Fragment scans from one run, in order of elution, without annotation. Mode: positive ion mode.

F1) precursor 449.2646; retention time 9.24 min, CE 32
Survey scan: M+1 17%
peak_mz  RA
69.0698  17
81.0701  32
87.0553  22
91.0546  17
110.0721  35
131.0870  16
145.1028  21
158.0981  20
189.0536  17
218.1569  40
248.1673  25
274.1456  25
326.2197  18
333.2280  23
334.2390  30
346.2430  16
360.2610  22
368.2283  27
372.2220  18
386.2349  52
390.2331  28
403.2646  18
404.2507  36
405.2875  19
422.2405  18
431.2518  41
432.2444  32
449.2680  999

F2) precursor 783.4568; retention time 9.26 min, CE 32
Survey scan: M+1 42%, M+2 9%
peak_mz  RA
86.0964  20
110.0715  16
229.0744  11
313.1453  19
331.1580  99
339.1590  22
349.1689  224
357.1734  151
367.1789  31
375.1843  146
393.1946  314
411.2053  999
783.4584  28

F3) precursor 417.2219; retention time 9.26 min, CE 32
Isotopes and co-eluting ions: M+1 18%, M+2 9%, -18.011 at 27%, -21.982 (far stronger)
peak_mz  RA
55.0546  5
81.0691  5
84.0812  12
95.0852  7
339.7391  9
348.7464  13
349.2470  7
355.1921  14
357.7475  11
399.2162  19
417.2228  999

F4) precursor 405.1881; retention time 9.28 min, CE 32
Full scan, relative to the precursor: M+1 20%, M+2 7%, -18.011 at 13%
peak_mz  RA
56.9651  144
115.0077  53
139.0079  45
157.0169  46
207.0698  67
209.0504  38
211.0638  41
219.0708  82
221.0891  47
225.0828  53
237.0809  91
245.0864  50
261.0816  52
263.1041  134
279.0916  62
281.1148  57
299.1325  75
317.1429  94
325.1486  97
331.1013  53
341.1401  58
343.1592  283
345.1167  51
361.1665  68
363.1240  41
369.1255  125
373.1972  263
387.1552  999

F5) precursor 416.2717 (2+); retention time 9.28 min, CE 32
peak_mz  RA
67.0546  186
81.0704  231
84.0809  744
95.0859  372
299.2018  210
330.2348  174
339.2358  342
339.7377  322
348.2427  999
348.7429  281
357.2483  743
357.7505  254
366.2529  451
366.7604  261
371.2446  370
371.7490  214
379.7460  407
380.2542  598
388.7510  398
389.2544  648
389.7573  230
397.2848  176
397.7525  297
398.2690  453
398.7733  179
461.2990  355
462.3065  206
463.3167  273

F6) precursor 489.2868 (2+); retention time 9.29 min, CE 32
peak_mz  RA
81.0696  100
84.0441  94
84.0807  237
86.0965  999
101.0708  160
110.0713  441
120.0806  356
129.1022  350
137.0452  75
156.0761  256
173.1291  113
201.1248  264
207.1120  96
240.1355  108
260.1986  100
276.1375  95
389.2381  130
425.2609  87
443.2726  695
445.3012  181
471.2654  375
471.8025  73
479.7932  150
480.2916  74
480.8029  77
502.3242  69
777.4568  112
864.4700  139

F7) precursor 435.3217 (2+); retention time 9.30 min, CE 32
peak_mz  RA
67.0543  16
72.0806  19
81.0697  20
84.0809  171
95.0855  16
98.0960  52
103.1230  20
112.1122  292
129.1380  33
172.1814  29
381.7789  25
382.2873  17
387.7753  17
390.7884  46
396.2866  21
399.3001  25
399.7943  88
400.2972  30
408.3057  58
408.7990  125
409.2985  51
417.3153  205
417.8086  216
418.3040  50
426.3167  999
426.8185  449
680.4441  28
723.4957  16

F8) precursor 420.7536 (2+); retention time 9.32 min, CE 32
peak_mz  RA
81.0702  224
93.0698  214
95.0856  382
105.0698  168
114.1028  999
213.1266  242
297.1842  455
315.2000  303
375.7279  277
380.2570  177
384.7346  692
385.1159  219
385.2362  268
386.2692  220
389.2666  167
393.7380  767
394.2393  326
402.2577  407
402.7460  801
403.1277  475
403.2482  300
411.2583  883
411.7556  814
412.2631  398
428.2909  379
445.3178  554
463.3255  285
472.2804  239

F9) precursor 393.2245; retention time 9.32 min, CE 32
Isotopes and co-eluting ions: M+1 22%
peak_mz  RA
361.1183  8
375.2134  102
393.2214  999

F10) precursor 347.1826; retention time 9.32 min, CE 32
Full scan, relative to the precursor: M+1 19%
peak_mz  RA
329.1716  31
347.1827  999

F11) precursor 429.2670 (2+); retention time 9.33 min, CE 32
peak_mz  RA
70.0653  74
72.0809  101
81.0701  84
114.1029  999
162.1279  102
171.0806  88
213.1268  180
279.1750  86
297.1849  275
315.1962  212
333.2164  102
371.2479  75
380.2576  111
386.2675  236
389.2630  166
393.2489  119
402.2525  398
402.7505  140
404.2805  112
411.1387  94
411.2566  894
411.7592  332
420.2607  234
420.7641  91
445.3176  597
446.3180  117
463.3301  250
489.3118  79

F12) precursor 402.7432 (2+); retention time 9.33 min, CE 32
peak_mz  RA
81.0698  131
93.0695  112
95.0610  128
95.0850  101
110.0716  282
129.0708  85
131.0851  90
171.0808  89
201.1287  87
213.1273  193
275.0595  97
279.1757  129
297.1844  442
299.2014  119
315.1943  201
316.2028  91
353.7342  170
371.1631  88
375.7289  129
384.7348  107
408.2638  89
410.2806  211
426.2751  202
428.2910  999
429.2946  186
454.2708  108
472.2810  485
473.2878  94

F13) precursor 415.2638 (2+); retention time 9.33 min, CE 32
peak_mz  RA
67.0543  141
81.0696  143
84.0809  450
95.0855  271
297.1853  228
315.1974  163
347.2377  323
356.2416  226
359.1616  146
361.1096  142
365.2467  201
369.1228  168
370.2394  317
375.1789  181
377.1701  383
379.1521  147
379.2482  440
379.7484  223
383.1350  287
388.1487  133
388.2494  777
388.7533  257
389.1694  155
395.1826  417
397.1786  999
397.7650  133
417.3179  133
461.3033  591

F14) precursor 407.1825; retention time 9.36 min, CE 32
peak_mz  RA
56.9650  39
84.0807  22
165.0225  44
179.0383  46
183.0340  32
197.0477  25
207.0308  21
219.0693  30
221.0477  121
222.0561  20
223.0647  45
239.0587  48
245.0871  57
247.0628  67
261.0793  29
263.1009  49
265.0724  53
301.1511  91
315.1259  37
319.1607  120
327.1190  53
333.1366  25
343.1539  22
345.1317  62
353.1432  140
371.1525  418
371.2561  25
389.1635  999

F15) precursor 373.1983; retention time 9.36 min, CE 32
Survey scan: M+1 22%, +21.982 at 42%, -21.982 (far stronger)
peak_mz  RA
355.1883  22
373.1985  999

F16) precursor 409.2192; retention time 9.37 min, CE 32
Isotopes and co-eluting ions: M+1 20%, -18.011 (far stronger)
peak_mz  RA
84.0806  6
192.9952  6
281.1325  7
297.1169  5
321.1523  5
329.1391  12
345.1356  17
347.1531  42
355.1526  16
363.1476  42
365.1561  7
373.1645  31
377.1283  7
381.1555  7
391.1758  86
395.1504  7
409.2213  999

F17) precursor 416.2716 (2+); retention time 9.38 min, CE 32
peak_mz  RA
81.0696  206
84.0808  931
95.0859  325
107.0852  157
213.1264  194
279.1736  204
297.1837  350
299.2022  291
315.1968  199
317.2059  145
334.2348  211
348.2426  212
357.2475  227
362.2408  240
366.2547  179
371.2454  614
371.7431  211
380.2519  637
380.7468  256
389.2547  999
389.7569  398
398.2639  617
398.7637  264
419.3286  199
445.3046  171
461.3027  441
463.3162  847
479.3109  154

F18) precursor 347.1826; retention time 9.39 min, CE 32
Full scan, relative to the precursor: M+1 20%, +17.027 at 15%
peak_mz  RA
329.1723  31
347.1826  999

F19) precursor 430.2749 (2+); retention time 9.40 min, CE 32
peak_mz  RA
70.0658  73
81.0704  93
114.1027  999
131.0857  85
145.1021  82
171.0812  89
213.1268  170
279.1744  88
297.1838  280
303.1830  83
315.1941  205
334.2357  83
372.2555  82
381.2674  105
388.2841  306
390.2673  126
394.2527  150
403.2590  428
403.7621  149
406.2969  132
412.2653  863
412.7668  385
421.2706  200
421.7718  97
447.3328  578
448.3367  147
465.3416  186
491.3203  98

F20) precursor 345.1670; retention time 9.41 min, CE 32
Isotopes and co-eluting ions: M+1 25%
peak_mz  RA
327.1570  28
345.1671  999

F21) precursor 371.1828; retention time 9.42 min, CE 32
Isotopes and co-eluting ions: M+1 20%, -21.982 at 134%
peak_mz  RA
301.1446  9
371.1828  999

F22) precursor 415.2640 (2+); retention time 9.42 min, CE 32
peak_mz  RA
81.0693  258
84.0813  581
93.0696  176
95.0856  393
131.0850  201
213.1263  292
279.1736  262
297.1852  528
302.1963  178
315.1932  203
325.1938  252
332.2243  178
338.2252  235
347.2350  496
347.7337  186
356.2410  561
356.7408  203
365.2434  218
370.2388  609
370.7359  252
379.2432  996
379.7460  377
388.2490  443
388.7475  303
397.1715  168
397.2759  246
443.2855  327
461.3005  999

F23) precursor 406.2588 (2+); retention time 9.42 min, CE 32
peak_mz  RA
84.0809  390
95.0860  184
213.1287  202
279.1761  195
293.1891  190
297.1851  478
316.1941  187
338.2285  236
347.2335  386
347.7376  178
356.2387  479
363.1156  365
365.2490  214
370.2381  625
370.7419  185
374.2026  178
379.2430  999
379.7450  430
388.1390  346
388.2371  373
389.1618  525
397.2809  248
406.2630  341
415.2955  184
416.2817  254
443.2867  251
461.3019  814
462.3074  185

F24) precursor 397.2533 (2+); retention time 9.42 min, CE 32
peak_mz  RA
81.0699  251
84.0809  530
93.0699  197
95.0854  233
213.1274  202
279.1716  266
293.1867  196
297.1850  510
314.2100  166
315.1935  181
325.1988  254
332.2212  205
338.2288  204
347.2354  410
347.7383  194
356.2395  454
356.7387  165
365.2440  210
370.2371  479
370.7442  195
379.2453  824
379.7428  389
388.2465  271
415.2979  254
416.2816  188
443.2909  294
461.3010  999
462.2977  173

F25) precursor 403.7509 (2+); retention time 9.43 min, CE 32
peak_mz  RA
72.9371  72
81.0700  46
110.0716  64
144.9588  56
165.9723  47
192.1018  60
259.0418  145
266.0215  89
276.0435  89
277.0520  999
278.0610  255
294.0570  53
295.0625  383
299.1991  111
301.1422  86
333.0826  66
334.1263  95
371.1826  377
372.1821  52
376.7385  91
385.1191  52
386.1217  173
386.2469  50
389.1805  59
410.2777  44
421.1280  91
428.2886  114
472.2744  88

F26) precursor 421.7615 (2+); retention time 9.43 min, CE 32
peak_mz  RA
81.0699  220
95.0855  229
114.1028  985
131.0859  176
143.0856  177
218.1534  184
246.1608  173
277.0511  275
299.2014  593
317.2129  182
358.2379  191
367.1904  212
376.2492  546
385.2103  168
386.1272  332
386.2501  169
388.2820  201
389.1662  388
403.1340  259
403.2425  307
404.1359  999
404.2532  619
412.2669  378
412.7623  225
413.2739  546
447.3318  582
465.3434  325
491.3232  185

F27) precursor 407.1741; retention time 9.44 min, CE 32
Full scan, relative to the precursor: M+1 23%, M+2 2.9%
peak_mz  RA
56.9651  20
84.0810  13
165.0224  38
179.0375  17
181.0182  33
183.0333  27
185.0108  14
193.0167  14
197.0488  12
199.0280  23
219.0692  20
221.0472  63
222.0567  15
223.0643  17
239.0580  38
245.0847  30
247.0636  46
263.0969  38
265.0743  107
283.0845  55
319.1603  53
345.1464  24
348.2404  13
353.1410  15
371.1531  158
375.2055  14
389.1632  398
407.1747  999

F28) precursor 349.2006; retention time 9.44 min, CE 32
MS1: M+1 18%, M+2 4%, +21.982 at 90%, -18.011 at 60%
peak_mz  RA
81.0702  112
119.0860  101
129.0700  112
131.0868  120
143.0861  127
147.0800  231
157.1029  131
161.0966  134
169.1021  135
173.0965  135
183.1169  106
185.0973  114
187.1130  166
199.1124  136
211.1119  167
229.1232  167
233.1212  105
237.1306  100
253.1611  145
259.1556  120
261.1857  157
267.1762  100
271.1699  177
277.1573  429
285.1859  142
295.1690  655
313.1798  999
331.1900  733

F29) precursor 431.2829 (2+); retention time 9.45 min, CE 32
peak_mz  RA
69.0698  143
70.0650  191
72.0805  148
81.0697  210
110.0707  167
114.1029  999
218.1169  274
219.1223  204
231.1236  177
245.1414  145
299.2017  425
304.1907  425
315.1943  150
317.2137  204
388.2835  216
395.2558  165
403.7586  278
404.2655  398
412.7689  520
413.1307  361
413.2645  683
413.7705  205
421.7694  353
422.2710  356
422.7740  180
447.3279  365
465.3485  217
529.3101  156

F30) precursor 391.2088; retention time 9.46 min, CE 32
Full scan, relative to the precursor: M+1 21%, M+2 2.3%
peak_mz  RA
373.1982  54
391.2090  999

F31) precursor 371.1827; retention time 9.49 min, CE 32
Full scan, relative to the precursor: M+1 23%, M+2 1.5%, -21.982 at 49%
peak_mz  RA
371.1827  999
371.3994  6

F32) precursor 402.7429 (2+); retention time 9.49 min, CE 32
peak_mz  RA
69.0702  178
79.0543  204
81.0702  228
93.0703  183
95.0852  268
105.0701  178
107.0860  266
110.0719  278
131.0857  188
145.1022  175
160.0598  191
164.1078  325
171.1178  181
202.1332  255
299.2001  975
301.1415  238
353.7303  391
367.1978  189
371.1821  821
375.7291  447
376.2336  204
384.7343  331
385.1059  228
385.2088  416
408.2650  999
426.2747  914
452.2546  460
470.2659  475

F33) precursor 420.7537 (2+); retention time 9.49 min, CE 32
peak_mz  RA
81.0702  400
93.0697  259
95.0854  519
110.0709  276
114.1020  407
297.1820  268
299.2001  899
339.1949  273
349.1833  281
353.7328  264
367.1950  445
375.7230  470
384.7354  621
385.2093  999
388.1481  762
389.1618  782
393.7372  531
394.2456  309
402.2422  270
402.7462  565
403.1281  507
403.2340  789
406.1606  707
407.1629  280
408.2662  653
412.2652  489
426.2739  578
470.2640  366

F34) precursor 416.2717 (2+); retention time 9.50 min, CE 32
peak_mz  RA
67.0543  113
81.0704  154
84.0447  88
84.0811  446
91.0546  96
93.0705  96
95.0863  133
299.2120  115
339.2386  92
339.7414  124
348.2439  275
357.2473  113
357.7494  110
362.2406  175
371.2459  335
371.7448  160
378.1729  119
379.7396  109
380.2505  310
388.7494  106
389.2564  287
389.7591  186
397.7446  108
398.2000  999
398.7604  127
445.3051  128
461.3038  146
463.3104  123

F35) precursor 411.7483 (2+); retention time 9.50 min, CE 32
peak_mz  RA
79.0552  49
81.0700  65
95.0855  61
102.8007  84
107.0864  58
110.0719  98
114.1033  70
145.1004  62
267.0924  65
269.0699  62
299.2016  280
323.1499  50
353.7335  130
362.7392  71
375.1534  279
375.7392  73
376.1443  74
384.7375  177
385.2408  73
393.1590  999
394.1516  184
402.7431  48
403.2607  58
408.2633  223
426.2760  191
445.3185  58
452.2527  112
470.2654  136

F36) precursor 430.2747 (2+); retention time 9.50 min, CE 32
peak_mz  RA
81.0695  72
107.5561  66
114.1026  336
178.0866  112
179.0946  218
192.1029  81
205.1102  368
216.1023  130
217.1093  148
218.1178  999
230.1167  310
231.1263  383
232.1331  136
244.1330  397
245.1407  194
246.1495  69
258.1888  396
260.1647  105
297.1846  67
303.1831  900
304.1911  120
394.2569  97
403.2559  194
403.7623  81
412.2614  398
412.7699  153
421.2702  179
445.3209  77

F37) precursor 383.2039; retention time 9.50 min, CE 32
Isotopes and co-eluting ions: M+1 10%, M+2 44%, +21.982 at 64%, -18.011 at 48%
peak_mz  RA
64.9328  10
74.0928  10
81.0698  13
84.0440  15
225.0745  12
316.9968  13
351.1049  28
365.1862  31
383.2046  999

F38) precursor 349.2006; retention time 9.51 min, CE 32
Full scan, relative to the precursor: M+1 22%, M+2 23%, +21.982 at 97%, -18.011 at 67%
peak_mz  RA
81.0697  139
129.0703  113
145.1015  116
147.0801  242
157.1015  110
161.0973  101
169.1016  183
173.0976  197
183.1185  98
185.0967  145
187.1118  169
197.0970  102
199.1133  136
211.1108  156
215.1071  132
229.1229  137
235.1476  104
253.1600  152
259.1504  157
261.1860  146
271.1686  208
277.1589  492
285.1853  115
295.1694  578
303.1957  126
313.1797  999
331.1901  766
349.1970  926

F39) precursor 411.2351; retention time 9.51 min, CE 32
peak_mz  RA
60.9576  16
93.0693  22
107.0850  16
110.0717  17
111.0780  17
114.1031  23
187.0261  24
189.0044  24
203.0202  38
225.0406  41
225.1133  24
243.0504  38
249.0779  18
251.0530  21
267.0897  31
269.0688  50
287.0765  37
299.1998  20
305.1422  23
323.1513  39
361.1159  19
375.1452  158
379.1204  20
393.1545  400
397.1398  27
408.2593  20
411.2355  999

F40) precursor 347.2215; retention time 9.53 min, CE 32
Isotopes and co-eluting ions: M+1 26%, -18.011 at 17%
peak_mz  RA
79.0545  113
81.0700  999
85.0648  158
99.0806  851
105.0701  111
109.0653  177
129.0703  145
131.0859  186
135.0805  179
143.0859  196
145.1016  142
147.0809  176
155.0856  139
157.1016  140
161.0960  126
169.1008  112
171.1167  117
173.0961  110
185.0958  134
195.1169  139
199.1118  124
221.1594  120
235.1332  131
257.1531  177
279.1742  119
297.1850  407
315.1956  471
329.2166  217

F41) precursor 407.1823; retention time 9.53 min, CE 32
peak_mz  RA
56.9652  54
165.0228  124
167.0389  40
179.0391  49
181.0181  122
183.0324  69
185.0121  43
193.0179  55
199.0271  54
207.0703  39
219.0716  66
221.0474  162
222.0566  36
223.0648  68
239.0583  79
245.0860  100
247.0638  106
261.0796  39
263.0969  119
265.0749  206
283.0840  85
301.1534  71
319.1616  107
327.1352  70
345.1426  69
353.1437  78
371.1528  427
389.1640  999

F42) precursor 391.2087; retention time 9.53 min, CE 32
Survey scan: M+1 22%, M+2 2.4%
peak_mz  RA
373.1972  51
391.2090  999

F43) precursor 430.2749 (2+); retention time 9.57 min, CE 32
peak_mz  RA
81.0699  74
95.0852  78
107.0862  82
114.1027  786
131.0859  87
171.1172  95
257.1534  75
299.2017  411
300.2035  77
317.2129  93
372.2549  78
381.2626  100
386.2680  186
390.2672  150
394.2533  173
403.2582  586
403.7628  177
412.1475  102
412.2635  999
412.7659  414
421.2713  241
421.7689  118
427.3056  85
430.2686  270
445.3185  362
446.3169  82
463.3312  212
489.3081  80

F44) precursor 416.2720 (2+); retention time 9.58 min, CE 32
peak_mz  RA
79.0539  52
81.0699  97
84.0808  199
93.0695  50
95.0853  101
131.0860  45
147.1159  48
299.1994  104
300.1248  84
317.2056  53
339.2383  83
348.2422  71
353.2358  62
362.1390  51
362.2377  299
362.7424  90
371.2456  215
371.7486  86
376.2239  66
380.1770  43
380.2663  48
389.2556  231
389.7583  93
398.2002  999
398.7652  61
409.1915  48
443.2923  75
461.3043  143

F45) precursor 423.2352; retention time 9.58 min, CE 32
peak_mz  RA
70.9581  25
72.9375  35
105.0692  23
189.0379  21
239.0418  22
247.0602  24
259.0435  24
261.0599  39
277.0538  63
279.0708  36
281.0510  22
307.0653  25
313.0965  21
317.1238  72
325.0997  24
335.1393  32
343.1033  82
345.1189  24
361.1156  68
369.1165  196
373.1726  24
377.1898  32
387.1254  443
388.1412  55
391.1800  155
405.1360  893
406.1450  106
423.2411  999

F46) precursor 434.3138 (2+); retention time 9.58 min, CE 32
peak_mz  RA
72.0810  31
81.0703  28
84.0809  279
98.0962  64
103.1225  28
112.1123  346
129.1381  56
172.1814  27
384.1407  22
389.7800  33
395.7899  31
398.7850  67
402.1388  21
404.3123  24
407.3026  62
407.7933  146
408.2918  59
416.1621  25
416.3051  254
416.7997  248
417.2948  66
420.1550  74
425.1720  29
425.3086  999
425.8092  402
678.4348  54
679.4539  31
721.4852  31

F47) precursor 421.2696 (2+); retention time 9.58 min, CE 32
peak_mz  RA
79.0546  105
81.0698  192
95.0857  156
114.1028  559
171.1158  99
297.1869  103
299.2006  326
315.1953  111
321.1870  131
339.1956  265
349.1795  166
357.2063  443
367.1907  332
375.2201  155
376.7325  113
381.2635  105
385.2024  470
386.2628  130
389.1541  310
390.2697  146
394.2515  152
403.2322  442
403.7588  168
412.2649  999
412.7656  376
428.2894  137
445.3175  260
463.3299  131

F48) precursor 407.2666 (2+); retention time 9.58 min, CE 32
peak_mz  RA
181.0159  54
183.0319  32
185.0126  37
201.0367  150
221.0479  65
223.0602  32
239.0542  39
247.0583  39
249.0578  158
263.0942  53
265.0720  96
268.0382  40
269.0452  30
277.0507  38
279.0756  43
281.0490  34
283.0841  51
319.1382  250
327.1117  33
337.1505  56
343.1467  35
345.1096  125
353.1310  73
363.1253  51
371.1377  537
375.2081  65
389.1512  999
390.1509  73

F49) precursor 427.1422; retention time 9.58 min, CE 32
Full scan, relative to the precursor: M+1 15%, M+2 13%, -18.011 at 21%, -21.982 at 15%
peak_mz  RA
131.0008  41
140.9847  40
155.0004  39
156.9803  34
157.0163  38
169.0154  41
170.9959  146
173.0118  47
174.9894  120
185.0132  92
189.0062  164
197.0110  35
199.0305  55
203.0207  41
211.0254  44
225.0431  41
239.0597  76
265.0753  51
337.0958  208
339.1503  139
365.1261  56
373.1334  37
389.1245  61
391.1416  159
395.1374  79
407.1363  357
409.1513  999
425.1484  40

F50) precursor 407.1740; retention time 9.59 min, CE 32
peak_mz  RA
55.9346  44
72.9368  41
95.0847  29
189.0361  32
201.0362  270
239.0568  29
249.0569  217
259.0578  39
265.0669  66
267.0849  32
277.0538  60
278.0546  27
281.0380  33
315.1064  38
317.1143  35
319.1353  319
321.0864  27
327.1031  38
335.1168  31
337.1402  108
345.1151  176
353.1227  80
361.1079  33
363.1260  133
364.1253  39
371.1329  533
375.2027  31
389.1451  999

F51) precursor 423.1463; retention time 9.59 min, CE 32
peak_mz  RA
72.9369  25
81.0698  34
93.0698  22
105.0692  22
114.1022  39
199.0407  48
247.0614  34
265.0523  28
277.0568  28
279.0631  23
283.0625  73
317.1392  75
335.1458  41
343.1133  50
345.1152  25
351.1040  20
359.1815  24
361.1184  46
369.1257  136
373.1671  68
377.1874  132
387.1313  371
391.1794  514
395.2019  22
405.1407  999
406.1469  23
409.1878  73
423.1418  148

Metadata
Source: Homo sapiens
Instrument: Thermo Q Exactive HF-X Orbitrap
Preparation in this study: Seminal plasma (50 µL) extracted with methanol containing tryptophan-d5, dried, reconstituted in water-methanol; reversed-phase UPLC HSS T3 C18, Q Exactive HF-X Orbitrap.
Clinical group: low semen quality
Material: seminal plasma
Birth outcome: Not-live birth
Run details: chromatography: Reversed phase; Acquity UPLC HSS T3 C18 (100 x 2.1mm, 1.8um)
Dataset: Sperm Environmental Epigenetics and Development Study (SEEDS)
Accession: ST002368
